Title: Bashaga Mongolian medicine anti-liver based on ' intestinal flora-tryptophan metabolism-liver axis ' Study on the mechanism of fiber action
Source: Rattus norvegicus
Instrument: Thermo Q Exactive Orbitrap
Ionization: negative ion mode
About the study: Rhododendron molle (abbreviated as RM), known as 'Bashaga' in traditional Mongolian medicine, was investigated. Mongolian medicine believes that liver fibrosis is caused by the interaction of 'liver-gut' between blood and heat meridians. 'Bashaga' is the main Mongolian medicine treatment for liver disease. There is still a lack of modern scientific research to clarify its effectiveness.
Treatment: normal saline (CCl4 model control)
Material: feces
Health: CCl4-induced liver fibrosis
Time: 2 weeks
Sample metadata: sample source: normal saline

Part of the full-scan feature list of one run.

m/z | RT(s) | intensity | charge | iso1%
593.3345 | 203 | 6.7e6 | 1 | 35
403.1035 | 203 | 6.1e6 | 1 | 20
131.0702 | 203 | 2.2e6 | - | -
275.1865 | 203 | 1.7e6 | 1 | 18
162.0551 | 203 | 1.5e6 | - | -
283.1551 | 203 | 1.0e6 | 1 | 17
337.0389 | 205 | 2.0e7 | 1 | 16
385.1440 | 205 | 1.6e7 | 1 | 18
387.1087 | 205 | 1.0e7 | 1 | 21
315.1240 | 205 | 6.5e6 | 1 | 20
129.0545 | 205 | 2.0e6 | - | -
251.0594 | 205 | 1.8e6 | - | -
395.1712 | 205 | 1.5e6 | - | -
225.1128 | 205 | 1.5e6 | - | -
248.0927 | 205 | 1.2e6 | - | -
153.0183 | 205 | 1.1e6 | - | -
299.0960 | 205 | 9.8e5 | - | -
412.1037 | 205 | 8.6e5 | - | -
305.1175 | 205 | 7.9e5 | - | -
383.0774 | 205 | 7.1e5 | - | -
287.1501 | 205 | 7.0e5 | - | -
423.1694 | 205 | 7.0e5 | 1 | 21
363.1814 | 205 | 6.4e5 | - | -
450.2973 | 205 | 6.4e5 | - | -
471.2424 | 205 | 5.4e5 | - | -
153.8676 | 205 | 5.4e5 | - | -
249.0801 | 205 | 5.2e5 | - | -
283.1188 | 205 | 5.2e5 | - | -
494.2892 | 205 | 5.1e5 | - | -
317.1063 | 205 | 4.9e5 | - | -
294.9915 | 205 | 4.8e5 | - | -
431.1743 | 205 | 4.8e5 | - | -
165.0548 | 208 | 5.3e6 | - | -
405.1561 | 208 | 2.2e6 | 1 | 20
347.2439 | 208 | 1.8e6 | 1 | 17
359.2077 | 208 | 1.1e6 | 1 | 20
403.2338 | 208 | 8.0e5 | 1 | 16
351.1815 | 208 | 7.0e5 | - | -
265.0753 | 208 | 6.5e5 | - | -
481.1652 | 208 | 6.2e5 | - | -
119.0490 | 208 | 5.7e5 | - | -
383.2078 | 208 | 5.1e5 | - | -
193.0499 | 208 | 5.0e5 | - | -
285.1134 | 210 | 1.6e7 | 1 | 18
329.1032 | 210 | 1.5e7 | 1 | 18
195.0656 | 210 | 4.9e6 | 1 | 11
245.1393 | 210 | 2.2e6 | - | -
319.0680 | 210 | 1.4e6 | - | -
171.0654 | 210 | 1.1e6 | - | -
429.0282 | 210 | 1.1e6 | - | -
392.0987 | 210 | 1.0e6 | - | -
321.1820 | 210 | 7.1e5 | - | -
351.0851 | 210 | 5.8e5 | - | -
241.1442 | 210 | 5.5e5 | - | -
239.1286 | 210 | 5.1e5 | - | -
127.0752 | 210 | 4.9e5 | - | -
361.0935 | 210 | 4.6e5 | - | -
433.1900 | 210 | 4.3e5 | - | -
343.2126 | 212 | 3.4e6 | 1 | 21
273.1709 | 212 | 2.9e6 | 1 | 13
347.1138 | 212 | 2.6e6 | 1 | 19
357.0982 | 212 | 1.3e6 | - | -
291.0910 | 212 | 8.1e5 | - | -
431.0441 | 212 | 7.0e5 | - | -
433.1505 | 212 | 6.7e5 | - | -
319.1220 | 212 | 6.3e5 | - | -
421.1520 | 212 | 5.4e5 | 1 | 22
281.1395 | 212 | 4.6e5 | - | -
389.1244 | 214 | 2.3e7 | 1 | 22
187.0968 | 214 | 1.3e7 | 1 | 9
345.2283 | 214 | 3.0e6 | 1 | 19
317.1969 | 214 | 1.5e6 | 1 | 16
271.1916 | 214 | 1.2e6 | - | -
359.1140 | 214 | 1.2e6 | 1 | 21
411.2390 | 214 | 1.2e6 | 1 | 28
491.2863 | 214 | 9.8e5 | - | -
125.0960 | 214 | 8.8e5 | - | -
365.2333 | 214 | 7.7e5 | - | -
449.1456 | 214 | 7.1e5 | - | -
360.0728 | 214 | 5.8e5 | - | -
327.2179 | 214 | 5.6e5 | - | -
195.1019 | 214 | 5.5e5 | - | -
411.1063 | 214 | 5.4e5 | - | -
527.3227 | 214 | 5.3e5 | - | -
513.3434 | 214 | 5.0e5 | 1 | 30
365.1969 | 214 | 4.9e5 | - | -
385.2236 | 214 | 4.8e5 | 1 | 18
299.1864 | 214 | 4.7e5 | - | -
297.0768 | 216 | 2.4e6 | - | -
419.1351 | 216 | 1.3e6 | 1 | 20
345.1345 | 216 | 1.3e6 | 1 | 26
387.2391 | 216 | 8.0e5 | 1 | 17
389.2548 | 216 | 7.9e5 | 1 | 22
439.1875 | 216 | 7.5e5 | - | -
492.2959 | 216 | 7.3e5 | 1 | 53
271.1552 | 216 | 6.7e5 | - | -
601.2294 | 216 | 6.3e5 | - | -
584.1856 | 216 | 5.9e5 | - | -
265.1446 | 216 | 5.8e5 | - | -
502.1834 | 216 | 5.2e5 | - | -
132.8667 | 216 | 5.0e5 | - | -
235.0643 | 216 | 4.9e5 | - | -
512.2687 | 216 | 4.6e5 | - | -
378.1197 | 216 | 4.5e5 | - | -
423.2754 | 218 | 1.8e6 | 1 | 23
303.2178 | 218 | 1.4e6 | - | -
447.1301 | 218 | 5.0e5 | - | -
481.3174 | 218 | 4.5e5 | 1 | 32
361.1660 | 220 | 2.2e6 | - | -
199.0969 | 220 | 7.9e5 | - | -
301.1446 | 220 | 6.7e5 | - | -
343.1193 | 220 | 4.5e5 | - | -
375.1451 | 222 | 4.7e6 | 1 | 21
583.1822 | 222 | 1.9e6 | - | -
197.8073 | 222 | 1.7e6 | - | -
393.1955 | 222 | 1.3e6 | 1 | 18
195.8102 | 222 | 1.2e6 | - | -
393.2761 | 222 | 1.0e6 | 1 | 22
377.1244 | 222 | 9.4e5 | - | -
237.1128 | 222 | 8.9e5 | - | -
376.1039 | 222 | 8.3e5 | - | -
313.1083 | 222 | 7.8e5 | - | -
633.2930 | 222 | 7.2e5 | 1 | 36
467.2649 | 222 | 7.0e5 | 1 | 27
199.8043 | 222 | 7.0e5 | - | -
375.2652 | 222 | 6.8e5 | - | -
456.2718 | 222 | 6.2e5 | - | -
301.2020 | 222 | 4.7e5 | - | -
421.2597 | 225 | 1.3e6 | 1 | 26
439.2821 | 225 | 6.2e5 | 1 | 46
329.1032 | 227 | 1.1e7 | 1 | 20
201.1126 | 227 | 8.0e6 | 1 | 12
283.0612 | 227 | 1.6e6 | - | -
435.1661 | 227 | 1.5e6 | - | -
673.2913 | 227 | 1.3e6 | 1 | 44
391.1773 | 227 | 1.0e6 | 1 | 24
363.1451 | 227 | 9.8e5 | - | -
489.3224 | 227 | 7.8e5 | 1 | 32
359.2707 | 229 | 8.4e5 | - | -
363.2180 | 229 | 8.3e5 | - | -
365.2335 | 229 | 7.1e5 | - | -
567.2633 | 229 | 4.4e5 | 1 | 40
146.9649 | 231 | 1.1e6 | - | -
405.1559 | 231 | 8.2e5 | - | -
345.2283 | 235 | 6.9e6 | 1 | 19
197.8073 | 235 | 6.0e6 | - | -
423.2753 | 235 | 5.8e6 | 1 | 24
195.8103 | 235 | 4.8e6 | - | -
199.8044 | 235 | 3.1e6 | - | -
469.2807 | 235 | 2.5e6 | 1 | 29
403.2702 | 235 | 2.1e6 | 1 | 22
453.2860 | 235 | 1.9e6 | 1 | 27
409.1903 | 235 | 1.9e6 | 1 | 20
141.8670 | 235 | 1.4e6 | - | -
498.2899 | 235 | 1.0e6 | 1 | 37
511.3276 | 235 | 8.9e5 | 1 | 29
496.2739 | 235 | 8.9e5 | 1 | 23
160.8411 | 235 | 7.8e5 | - | -
162.8382 | 235 | 7.7e5 | - | -
143.8641 | 235 | 7.2e5 | - | -
349.2021 | 235 | 6.2e5 | 1 | 21
137.0234 | 235 | 6.0e5 | - | -
611.3450 | 235 | 5.6e5 | 1 | 28
373.2596 | 235 | 5.4e5 | 1 | 24
569.3152 | 235 | 5.3e5 | 1 | 35
613.2289 | 235 | 5.1e5 | 1 | 29
486.2709 | 235 | 4.7e5 | 1 | 39
285.1133 | 238 | 1.1e6 | - | -
187.8603 | 240 | 1.4e6 | - | -
189.8574 | 240 | 8.6e5 | - | -
305.1871 | 240 | 8.2e5 | - | -
407.2804 | 242 | 6.7e6 | 1 | 26
331.2491 | 242 | 1.5e6 | 1 | 21
567.2994 | 242 | 7.5e5 | 1 | 31
327.2178 | 242 | 7.0e5 | 1 | 25
244.0436 | 242 | 4.3e5 | - | -
517.0990 | 242 | 4.2e5 | - | -
241.8987 | 248 | 2.4e6 | - | -
329.2333 | 248 | 2.2e6 | 1 | 14
365.2332 | 248 | 1.4e6 | - | -
329.0667 | 248 | 1.3e6 | - | -
407.1746 | 248 | 1.2e6 | 1 | 19
195.9054 | 248 | 1.1e6 | - | -
489.3224 | 248 | 9.9e5 | 1 | 34
553.2843 | 248 | 7.1e5 | - | -
569.3151 | 248 | 5.5e5 | - | -
343.1187 | 248 | 5.1e5 | - | -
393.1953 | 251 | 1.5e6 | 1 | 20
227.1284 | 251 | 5.0e5 | - | -
301.2020 | 253 | 5.6e5 | - | -
297.1131 | 255 | 3.5e6 | 1 | 19
360.1089 | 255 | 2.7e6 | 1 | 20
357.1344 | 255 | 9.8e5 | 1 | 21
421.1868 | 255 | 6.5e5 | 1 | 24
327.1238 | 255 | 5.9e5 | 1 | 21
401.0877 | 255 | 5.4e5 | 1 | 22
197.8073 | 257 | 1.0e7 | 1 | 2
195.8103 | 257 | 7.9e6 | - | -
363.2178 | 257 | 1.6e6 | 1 | 21
487.3065 | 257 | 1.4e6 | 1 | 35
405.2646 | 257 | 1.2e6 | 1 | 24
465.3221 | 257 | 9.8e5 | 1 | 25
201.8013 | 257 | 9.3e5 | - | -
391.1795 | 257 | 7.6e5 | 1 | 14
224.8265 | 257 | 6.4e5 | - | -
222.8294 | 257 | 6.1e5 | - | -
451.2702 | 257 | 5.4e5 | - | -
565.2473 | 257 | 5.0e5 | - | -
503.3015 | 257 | 4.7e5 | 1 | 30
279.6142 | 257 | 4.6e5 | 2 | 32
473.3272 | 259 | 1.3e6 | 1 | 31
941.5107 | 259 | 6.3e5 | 1 | 65
567.2993 | 259 | 6.1e5 | 1 | 35
291.1238 | 262 | 1.2e6 | 1 | 22
229.1441 | 264 | 1.3e7 | 1 | 12
331.2490 | 264 | 2.4e6 | 1 | 21
225.1492 | 264 | 1.1e6 | - | -
503.3380 | 264 | 5.5e5 | 1 | 33
329.0691 | 264 | 4.6e5 | - | -
257.0818 | 266 | 9.6e5 | 1 | 14
526.3208 | 266 | 5.0e5 | 1 | 33
375.1846 | 270 | 9.0e5 | 1 | 20
489.3223 | 270 | 5.5e5 | 1 | 35
453.2858 | 273 | 1.6e6 | 1 | 29
471.3114 | 273 | 1.3e6 | 1 | 28
407.2803 | 275 | 1.2e6 | 1 | 25
327.2177 | 275 | 4.2e5 | 1 | 20
243.8989 | 281 | 1.1e6 | - | -
245.8945 | 281 | 4.8e5 | - | -
551.2684 | 281 | 4.4e5 | 1 | 35
421.2596 | 286 | 9.0e5 | 1 | 31
526.3208 | 286 | 8.8e5 | 1 | 32
221.0814 | 288 | 1.1e6 | 1 | 13
484.3028 | 288 | 7.5e5 | 1 | 27
473.3272 | 290 | 2.5e6 | 1 | 32
329.2333 | 290 | 4.6e5 | 1 | 22
593.3344 | 292 | 1.1e6 | 1 | 40
487.3429 | 295 | 1.5e6 | 1 | 29
501.3223 | 297 | 8.3e5 | 1 | 33
193.0863 | 301 | 8.2e5 | 1 | 10
293.1759 | 301 | 7.5e5 | 1 | 18
407.2804 | 301 | 7.4e5 | 1 | 30
377.2003 | 301 | 4.3e5 | 1 | 19
487.3428 | 310 | 1.6e6 | 1 | 39
371.1498 | 310 | 6.0e5 | 1 | 28
437.2906 | 312 | 1.5e7 | 1 | 28
391.2853 | 312 | 9.0e6 | 1 | 27
359.1897 | 312 | 6.5e6 | 1 | 19
783.5772 | 312 | 3.0e6 | 1 | 58
537.2156 | 312 | 2.3e6 | 1 | 30
141.8669 | 312 | 1.0e6 | - | -
473.3273 | 312 | 7.2e5 | 1 | 42
162.8380 | 312 | 7.2e5 | - | -
160.8409 | 312 | 7.2e5 | - | -
143.8640 | 312 | 6.6e5 | - | -
459.2729 | 312 | 6.3e5 | - | -
257.1756 | 314 | 1.6e6 | - | -
315.2540 | 314 | 1.1e6 | 1 | 19
537.2888 | 316 | 2.0e6 | 1 | 34
658.3453 | 318 | 2.8e6 | 1 | 36
471.3114 | 318 | 1.2e6 | 1 | 31
593.3343 | 318 | 5.3e5 | 1 | 32
407.2107 | 318 | 4.7e5 | 1 | 22
595.3498 | 321 | 3.0e7 | 1 | 37
617.3314 | 321 | 1.1e6 | 1 | 38
631.3264 | 321 | 5.9e5 | - | -
695.2744 | 321 | 4.2e5 | 1 | 39
633.4003 | 323 | 5.1e5 | 1 | 35
309.1707 | 327 | 4.6e5 | 1 | 25
435.2750 | 329 | 1.8e7 | 1 | 27
389.2697 | 329 | 7.5e6 | 1 | 27
293.1758 | 329 | 2.7e6 | 1 | 17
483.2729 | 329 | 1.5e6 | 1 | 23
457.2572 | 329 | 6.7e5 | 1 | 24
779.5458 | 329 | 6.5e5 | 1 | 59
499.3066 | 329 | 5.9e5 | 1 | 37
236.1050 | 329 | 5.2e5 | - | -
425.2464 | 329 | 4.5e5 | - | -
535.2000 | 332 | 8.2e5 | 1 | 31
449.3272 | 332 | 4.5e5 | 1 | 27
311.2228 | 334 | 4.2e5 | 1 | 18
313.2384 | 336 | 1.4e6 | 1 | 17
315.2541 | 338 | 7.2e5 | 1 | 24
482.2872 | 338 | 5.4e5 | 1 | 26
485.3272 | 338 | 4.3e5 | 1 | 35
391.2855 | 340 | 4.8e6 | 1 | 27
116.9273 | 340 | 9.3e5 | - | -
437.2909 | 340 | 7.1e5 | 1 | 25
309.1708 | 342 | 2.3e6 | 1 | 19
473.3272 | 347 | 6.0e6 | 1 | 31
424.2470 | 349 | 3.4e6 | 1 | 21
487.3432 | 349 | 8.3e5 | 1 | 30
645.4946 | 351 | 6.4e5 | 1 | 36
485.3273 | 353 | 4.5e5 | - | -
420.2505 | 355 | 7.9e5 | - | -
374.2448 | 355 | 7.3e5 | - | -
453.2318 | 355 | 6.1e5 | 1 | 26
507.3325 | 355 | 4.6e5 | 1 | 31
239.1286 | 362 | 2.0e6 | 1 | 13
438.2626 | 362 | 1.9e6 | 1 | 20
195.1384 | 362 | 1.4e6 | 1 | 14
313.2385 | 362 | 1.1e6 | - | -
321.2071 | 362 | 1.1e6 | 1 | 22
311.2228 | 362 | 5.5e5 | 1 | 20
596.3227 | 362 | 5.1e5 | 1 | 38
485.3273 | 366 | 5.4e5 | 1 | 32
293.1759 | 368 | 7.9e5 | 1 | 17
197.8072 | 373 | 7.4e6 | 1 | 2
201.8013 | 373 | 7.0e5 | 1 | 4
115.9194 | 373 | 6.9e5 | - | -
224.8264 | 373 | 4.5e5 | - | -
213.9160 | 373 | 4.4e5 | - | -
195.8103 | 375 | 6.0e6 | - | -
389.2698 | 375 | 1.9e6 | 1 | 28
535.2734 | 375 | 1.0e6 | 1 | 27
222.8294 | 375 | 4.5e5 | - | -
457.3324 | 377 | 5.6e6 | 1 | 30
471.3115 | 379 | 9.2e5 | 1 | 29
450.2626 | 379 | 6.0e5 | 1 | 20
438.2625 | 388 | 9.9e6 | 1 | 22
241.8986 | 388 | 5.0e6 | - | -
476.2782 | 388 | 8.8e5 | 1 | 26
538.1873 | 388 | 5.0e5 | 1 | 25
195.9053 | 390 | 2.2e6 | - | -
122.8929 | 390 | 8.9e5 | - | -
279.2328 | 392 | 6.9e5 | 1 | 22
315.2541 | 392 | 4.2e5 | 1 | 18
243.8989 | 395 | 1.4e6 | - | -
564.3305 | 395 | 9.0e5 | 1 | 31
245.8945 | 395 | 5.5e5 | - | -
479.3012 | 397 | 5.0e5 | - | -
580.3276 | 399 | 1.2e6 | 1 | 35
391.2854 | 401 | 7.2e7 | 1 | 27
437.2906 | 401 | 9.3e6 | 1 | 27
783.5771 | 401 | 8.7e6 | 1 | 55
491.2101 | 401 | 4.1e6 | 1 | 30
476.2781 | 401 | 1.7e6 | 1 | 28
459.2728 | 401 | 1.7e6 | 1 | 24
427.2617 | 401 | 1.2e6 | 1 | 25
805.5594 | 401 | 8.5e5 | 1 | 46
449.3273 | 401 | 5.7e5 | 1 | 36
534.1922 | 401 | 4.2e5 | 1 | 35
307.1914 | 403 | 3.5e6 | 1 | 18
637.1405 | 403 | 5.6e5 | - | -
781.5617 | 405 | 6.7e5 | - | -
389.2697 | 408 | 1.3e7 | 1 | 26
564.3304 | 408 | 2.1e6 | 1 | 29
201.8013 | 408 | 9.3e5 | - | -
315.2540 | 408 | 9.0e5 | - | -
489.1944 | 408 | 5.4e5 | - | -
435.2749 | 408 | 4.4e5 | - | -
197.8073 | 410 | 9.0e6 | 1 | 2
195.8103 | 410 | 7.1e6 | 1 | 2
509.2881 | 410 | 1.5e6 | 1 | 28
535.2734 | 410 | 4.7e5 | 1 | 27
461.3273 | 412 | 5.6e5 | 1 | 33
471.3113 | 412 | 4.6e5 | - | -
115.9194 | 414 | 1.1e6 | - | -
222.8294 | 414 | 4.4e5 | - | -
473.3272 | 416 | 1.5e6 | 1 | 28
455.3168 | 418 | 3.3e6 | 1 | 30
433.3322 | 425 | 5.2e5 | 1 | 34
134.8935 | 427 | 3.1e6 | - | -
634.2049 | 427 | 1.2e6 | 1 | 32
136.8905 | 427 | 1.1e6 | - | -
467.2778 | 427 | 1.1e6 | 1 | 25
598.2284 | 427 | 4.9e5 | 1 | 33
452.2783 | 429 | 2.3e7 | 1 | 24
146.9648 | 429 | 3.0e6 | - | -
214.8794 | 429 | 2.9e6 | 1 | 4
552.2032 | 429 | 1.3e6 | 1 | 29
168.8861 | 429 | 1.1e6 | - | -
224.9083 | 429 | 9.8e5 | - | -
520.2656 | 429 | 6.5e5 | 1 | 28
180.9181 | 429 | 5.0e5 | - | -
373.2053 | 432 | 2.5e6 | 1 | 19
349.2383 | 432 | 9.7e5 | 1 | 26
311.2228 | 434 | 1.1e6 | 1 | 20
146.9375 | 436 | 2.4e6 | 1 | 2
102.9474 | 436 | 5.7e5 | - | -
540.3307 | 438 | 5.4e6 | 1 | 27
190.9277 | 438 | 2.1e6 | - | -
557.3205 | 438 | 5.3e5 | 1 | 28
309.2072 | 443 | 5.3e5 | 1 | 19
449.3272 | 447 | 1.5e6 | 1 | 32
295.2277 | 449 | 1.2e6 | 1 | 20
566.3461 | 449 | 6.4e5 | 1 | 34
455.3168 | 453 | 2.1e6 | 1 | 33
478.2939 | 453 | 1.5e6 | 1 | 28
336.8587 | 453 | 8.5e5 | 1 | 10
436.2833 | 456 | 1.2e6 | 1 | 26
457.3328 | 460 | 5.6e5 | 1 | 31
566.3461 | 464 | 1.9e6 | 1 | 32
115.9194 | 464 | 1.8e6 | - | -
233.1543 | 467 | 1.1e6 | 1 | 15
363.2542 | 467 | 9.3e5 | 1 | 24
365.2372 | 475 | 5.0e5 | 1 | 24
466.2937 | 475 | 4.5e5 | 1 | 22
297.2434 | 477 | 5.6e6 | 1 | 19
313.2385 | 477 | 4.3e5 | - | -
